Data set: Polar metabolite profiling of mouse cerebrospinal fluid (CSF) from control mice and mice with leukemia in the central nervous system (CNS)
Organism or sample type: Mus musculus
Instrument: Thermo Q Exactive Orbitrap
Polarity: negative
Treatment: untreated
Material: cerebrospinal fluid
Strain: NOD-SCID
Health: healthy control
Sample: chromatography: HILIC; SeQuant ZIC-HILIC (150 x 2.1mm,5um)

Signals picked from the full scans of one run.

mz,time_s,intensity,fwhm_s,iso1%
350.976,326,3.5e8,109,15
197.987,326,1.9e8,113,-
169.992,326,1.9e8,111,7
260.987,326,2.9e7,103,-
153.993,326,9.5e6,13,-
398.956,328,8.2e6,81,-
155.000,328,4.1e7,111,-
155.993,328,2.8e7,113,-
198.990,328,1.6e7,108,-
308.991,328,1.1e7,100,-
153.992,328,9.2e6,11,-
790.970,328,6.3e6,6,-
138.020,330,3.1e7,52,-
199.983,330,1.1e7,78,-
791.000,330,6.0e6,41,-
395.000,331,9.6e6,114,-
258.000,331,7.3e6,43,-
257.993,331,1.5e7,101,-
309.985,331,9.5e6,101,-
204.979,333,6.6e6,106,-
153.997,334,6.0e8,114,-
110.991,334,4.7e7,22,-
276.988,334,3.7e7,102,-
123.999,334,1.2e7,52,-
301.011,334,1.2e7,90,-
275.973,334,5.8e6,42,-
394.966,336,4.2e9,123,16
306.986,336,7.2e8,110,13
791.945,336,2.8e8,89,-
793.942,336,5.7e7,89,-
257.970,336,2.0e7,81,-
87.883,336,1.8e7,41,-
107.991,336,1.5e7,25,-
106.996,336,1.3e7,120,-
795.940,336,6.2e6,51,-
395.174,336,6.1e6,11,-
790.942,338,7.9e8,87,-
792.940,338,1.9e8,90,-
352.971,338,3.5e7,109,-
87.885,338,3.2e7,21,-
139.989,338,2.5e7,10,-
794.939,338,2.2e7,73,-
154.985,338,1.2e7,35,-
87.996,338,9.5e6,79,-
153.992,338,8.0e6,13,-
122.991,339,6.3e7,38,-
394.993,339,2.9e7,110,16
107.991,341,1.3e7,13,-
277.996,341,1.1e7,60,-
293.052,343,1.3e7,11,17
228.013,344,2.2e7,22,-
142.015,344,8.4e6,11,-
269.039,345,1.1e7,35,19
305.052,345,9.0e6,19,-
758.970,346,1.7e7,48,-
272.002,346,1.3e7,16,-
89.024,352,1.7e8,8,3
105.019,352,1.4e7,25,-
812.923,357,6.1e6,30,-
137.105,358,5.8e6,21,-
139.989,361,7.0e6,11,-
426.937,361,5.8e6,3,-
135.030,363,1.5e7,22,-
135.030,368,1.6e7,22,-
129.019,371,8.9e6,32,-
275.013,372,3.3e7,49,-
362.993,372,5.0e7,43,14
145.014,374,7.3e6,24,-
89.024,379,1.8e8,13,-
145.014,385,8.2e6,54,-
129.019,385,8.1e6,10,-
187.042,387,6.5e7,21,7
186.046,387,1.7e7,19,-
89.024,388,2.4e8,25,-
90.028,390,7.9e6,44,-
261.042,401,1.0e7,29,-
223.082,401,8.6e6,16,-
129.019,403,7.6e6,10,-
89.024,406,1.3e8,13,-
177.041,407,5.8e6,78,-
111.009,412,5.9e6,6,-
163.025,426,2.1e7,21,-
257.982,428,2.9e7,3,12
790.942,428,1.4e7,6,38
335.043,430,3.1e7,5,10
334.047,430,7.6e6,4,-
128.035,431,1.3e7,14,-
291.053,431,1.3e7,4,10
323.062,431,1.1e7,6,12
301.057,431,7.5e6,5,12
377.037,432,6.1e6,5,20
364.991,433,7.3e8,7,16
173.009,433,1.8e8,22,6
75.009,433,7.5e7,5,-
235.046,433,2.1e7,6,11
321.001,433,1.9e7,7,14
111.009,433,1.5e7,10,5
363.038,433,1.0e7,12,-
490.990,433,7.6e6,5,18
165.997,433,7.6e6,8,-
120.999,433,7.4e6,8,-
247.027,434,1.1e7,6,8
520.964,434,9.7e6,6,18
124.991,434,2.2e8,6,2
119.035,434,4.4e7,6,4
317.019,434,2.5e7,4,11
101.024,434,2.1e7,6,5
172.025,434,1.7e7,8,-
142.999,434,1.5e7,11,-
203.020,434,1.5e7,17,11
203.037,434,1.0e7,6,-
193.035,434,8.9e6,10,-
207.051,434,8.3e6,10,-
187.025,434,7.8e6,10,6
331.068,434,6.1e6,11,16
289.057,436,9.3e6,10,-
411.025,436,6.9e6,5,19
231.051,436,6.2e6,10,10
335.062,436,6.8e7,13,14
159.011,436,6.6e7,6,5
192.052,436,2.1e7,10,6
285.025,436,1.9e7,7,11
105.019,436,1.6e7,41,-
158.014,436,1.6e7,6,-
217.035,436,1.5e7,10,-
154.015,436,8.7e6,16,10
211.025,436,7.0e6,10,-
76.012,436,6.5e6,10,-
127.004,436,6.5e6,19,-
115.004,438,2.4e7,5,-
245.011,438,6.8e6,7,-
307.067,439,6.9e6,14,-
333.028,439,6.5e6,7,15
274.000,439,6.5e6,13,17
75.009,439,1.8e8,6,-
161.009,439,6.9e7,10,6
99.009,439,2.8e7,8,5
331.012,439,2.1e7,6,11
263.041,439,5.9e6,21,-
233.030,441,1.1e7,10,12
115.004,442,1.1e8,10,4
361.023,442,2.0e7,9,12
394.966,444,3.0e8,5,15
191.020,444,6.7e7,13,6
129.019,444,4.6e7,13,-
306.986,444,3.0e7,5,12
257.982,444,2.4e7,5,13
391.033,444,2.1e7,7,14
383.048,444,1.2e7,8,14
790.942,444,6.7e6,6,-
75.009,447,7.0e7,6,-
100.040,447,7.0e6,64,-
105.019,449,3.2e7,11,-
303.036,450,6.6e6,15,-
275.041,451,7.2e6,16,-
294.055,453,7.9e6,37,-
261.062,455,4.1e7,20,-
293.052,455,7.2e7,38,-
257.982,455,3.0e7,3,12
171.030,455,7.2e6,24,-
350.976,455,6.5e6,3,14
189.021,455,5.8e6,19,-
105.019,457,5.8e8,6,-
135.030,458,1.6e7,37,-
105.023,460,6.4e6,14,-
105.019,461,9.2e8,6,3
253.002,463,1.1e7,24,6
219.032,465,3.8e8,27,-
407.064,466,1.8e7,30,18
375.075,466,7.7e6,23,-
218.036,466,9.3e7,27,-
153.997,468,3.6e7,11,-
220.035,468,2.6e7,27,23
130.015,469,4.2e7,10,-
233.030,471,5.8e6,21,-
394.966,474,2.1e8,3,16
306.986,474,2.2e7,3,10
257.982,474,1.5e7,3,14
88.004,476,6.3e6,8,-
305.033,479,1.7e7,25,10
215.020,479,1.3e7,22,-
304.048,479,1.3e7,14,-
257.030,479,1.2e7,16,11
293.068,479,8.2e6,12,-
320.044,479,6.2e6,21,21
190.036,482,7.9e7,38,-
130.015,482,5.9e7,30,5
249.042,482,5.5e7,7,8
153.997,482,4.5e7,44,-
248.046,482,1.3e7,7,10
323.062,482,1.3e7,30,-
162.041,482,6.3e6,44,-
279.053,483,6.9e6,7,8
135.030,484,5.7e7,14,-
88.004,484,2.8e7,11,-
94.981,484,9.5e6,43,-
133.014,484,6.0e6,11,-
276.041,485,2.1e7,8,-
277.037,486,8.5e7,9,9
363.038,486,8.6e6,13,14
362.054,487,8.7e6,17,20
192.051,488,6.8e6,14,8
163.025,492,4.8e8,8,-
291.053,493,8.4e6,14,13
335.043,493,6.2e8,15,11
334.047,493,1.5e8,15,-
105.019,493,1.3e8,19,-
369.014,493,1.4e7,18,16
103.004,495,1.2e8,11,-
154.015,495,4.3e7,38,-
153.031,495,9.2e6,37,-
100.040,498,7.8e6,14,-
222.062,501,1.9e7,10,8
96.970,503,8.2e6,5,-
133.014,504,1.3e7,36,-
154.999,504,8.0e6,30,-
201.041,504,7.8e6,17,10
173.009,506,1.8e7,30,-
202.055,506,7.9e6,11,-
103.004,507,2.4e8,8,-
201.052,507,1.1e8,11,-
365.084,507,1.4e7,11,-
96.970,509,2.6e7,10,-
135.024,509,6.0e6,13,-
336.062,511,1.3e7,22,-
337.059,512,5.0e7,24,-
104.007,512,8.8e6,17,-
291.084,512,6.4e6,17,-
327.057,513,6.3e7,13,11
163.025,514,1.3e9,16,6
165.040,514,3.6e8,13,5
103.004,514,3.0e8,11,-
309.064,514,5.8e7,14,12
313.024,514,1.8e7,8,9
135.035,514,1.7e7,13,-
271.067,514,1.5e7,7,-
308.067,514,1.4e7,14,-
329.073,514,1.3e7,10,15
135.072,514,6.2e6,13,-
279.053,515,3.6e8,13,9
278.057,515,8.8e7,13,-
306.052,515,6.4e7,26,-
487.040,515,1.1e7,10,17
459.045,515,1.0e7,8,22
323.008,515,9.1e6,8,8
135.030,515,3.0e9,13,5
307.048,515,2.7e8,25,9
299.062,515,1.9e7,11,13
341.019,515,1.8e7,14,10
101.024,515,1.1e7,21,-
117.019,515,9.2e6,10,-
339.074,515,6.7e6,10,-
135.024,517,2.0e7,11,-
163.018,517,9.1e6,16,-
135.037,517,7.4e6,14,-
96.970,520,3.3e7,13,-
323.062,520,1.4e7,14,-
321.083,520,1.0e7,10,-
309.047,522,9.8e7,7,11
136.033,522,7.5e7,6,-
281.051,522,3.7e7,9,-
129.019,522,1.6e7,11,-
226.938,522,6.6e6,7,-
145.014,523,3.5e9,6,-
190.036,523,5.9e7,13,-
235.046,525,6.9e7,8,10
145.020,525,2.0e7,16,-
285.025,525,1.9e7,16,12
407.064,525,1.9e7,7,17
379.070,525,1.5e7,8,-
144.968,525,9.4e6,11,-
317.033,525,7.5e6,6,-
289.037,525,6.9e6,8,-
406.069,525,6.4e6,6,-
152.996,525,6.0e6,32,-
146.018,526,2.3e8,16,-
71.014,526,1.0e7,14,-
364.042,526,6.3e6,10,-
115.004,528,9.1e7,11,-
180.991,528,7.7e7,14,6
291.036,528,7.3e7,10,12
147.018,528,4.0e7,17,-
145.008,528,2.4e7,13,-
362.042,528,1.2e7,10,-
145.022,528,1.0e7,11,-
435.059,528,9.9e6,8,-
145.061,528,7.9e6,13,-
363.038,530,4.8e7,11,-
145.021,530,2.6e7,11,-
87.009,530,1.7e7,13,-
191.020,531,1.3e8,13,6
394.966,531,8.3e7,4,14
337.042,531,5.0e7,11,-
391.033,531,4.4e7,8,14
142.999,531,1.1e7,22,-
306.986,531,9.7e6,3,14
99.009,531,8.9e6,13,-
383.047,532,3.3e7,8,15
308.099,532,1.2e7,13,9
390.037,532,1.1e7,7,-
129.019,533,9.6e7,13,6
231.051,533,2.1e7,10,-
379.033,533,9.5e6,8,14
183.007,534,1.5e7,36,-
325.042,534,6.8e6,9,-
351.038,534,6.2e6,8,-
365.054,536,7.2e7,8,12
96.970,536,4.8e7,27,-
305.052,536,4.2e7,15,-
364.058,536,2.0e7,8,-
307.031,536,6.4e6,10,-
371.047,536,5.9e6,10,8
231.062,537,9.9e6,11,9
215.033,538,1.7e8,29,-
394.966,538,9.9e7,3,15
161.009,538,6.4e7,19,6
217.030,538,5.6e7,27,6
337.059,538,4.7e7,17,12
309.064,538,4.2e7,19,-
87.009,538,4.0e7,17,-
98.967,538,1.7e7,38,-
306.986,538,1.2e7,3,-
336.063,538,1.1e7,18,-
234.062,538,7.5e6,12,-
311.062,539,1.6e7,11,12
308.068,539,1.1e7,17,-
353.054,539,3.7e7,15,12
216.036,539,1.1e7,24,-
334.076,539,7.0e6,19,-
165.041,541,1.1e9,11,6
179.020,541,1.3e7,16,-
195.051,541,7.5e6,10,-
237.062,541,6.5e6,17,-
75.009,541,6.5e6,6,-
331.089,542,7.8e6,8,11
340.078,542,4.9e7,12,-
117.019,542,1.1e7,38,-
99.009,542,1.1e7,59,-
352.058,542,9.1e6,14,-
339.075,544,4.3e8,12,-
338.078,544,1.1e8,12,-
293.052,544,1.7e7,21,-
341.079,544,1.2e7,12,-
179.056,546,1.0e7,16,-
375.058,546,5.9e6,24,-
353.090,547,9.7e6,16,13
335.062,547,7.5e6,15,-
265.057,547,3.7e7,11,-
439.091,547,1.3e7,11,17
349.078,547,1.3e7,29,-
113.024,547,1.2e7,19,-
89.024,549,1.9e7,43,-
127.004,549,9.9e6,41,-
71.014,549,8.5e6,43,7
159.030,549,7.1e6,22,-
245.030,550,2.2e7,13,9
321.083,550,7.7e6,11,10
419.065,550,6.2e6,10,-
124.040,553,9.9e6,57,-
307.048,553,7.6e6,14,11
101.024,555,3.6e7,25,-
106.996,555,1.5e7,38,-
337.042,555,8.9e6,19,15
145.062,557,1.4e8,13,5
127.051,557,8.4e6,13,-
394.966,558,8.1e7,5,16
306.986,558,7.7e6,5,-
119.035,560,2.0e7,19,-
217.047,560,1.9e7,11,6
217.036,560,8.9e6,16,9
124.007,561,2.1e7,13,-
100.040,561,8.5e6,25,6
367.053,564,5.2e7,16,15
375.038,565,1.1e7,13,14
409.100,565,1.0e7,80,21
175.025,566,4.7e8,14,6
128.035,571,4.6e7,53,-
379.089,571,1.7e7,48,18
261.073,571,8.8e6,10,-
135.030,574,1.4e8,33,-
94.981,574,8.4e6,33,-
291.036,576,8.3e6,14,-
96.970,577,1.3e7,25,-
123.999,577,8.8e6,142,-
127.004,579,7.0e6,19,-
209.030,580,1.1e7,19,-
111.009,580,5.9e6,43,-
383.048,582,6.9e6,15,13
87.009,582,1.4e7,27,-
409.044,582,9.8e6,14,-
203.020,585,1.5e7,16,-
174.041,592,7.1e6,13,7
75.009,593,2.3e7,6,-
395.969,595,7.2e6,9,-
247.046,598,1.8e7,13,-
277.057,598,1.6e7,36,-
335.043,599,2.9e7,73,-
363.038,599,6.2e6,36,-
75.009,600,9.0e7,5,2
391.033,600,2.8e7,11,15
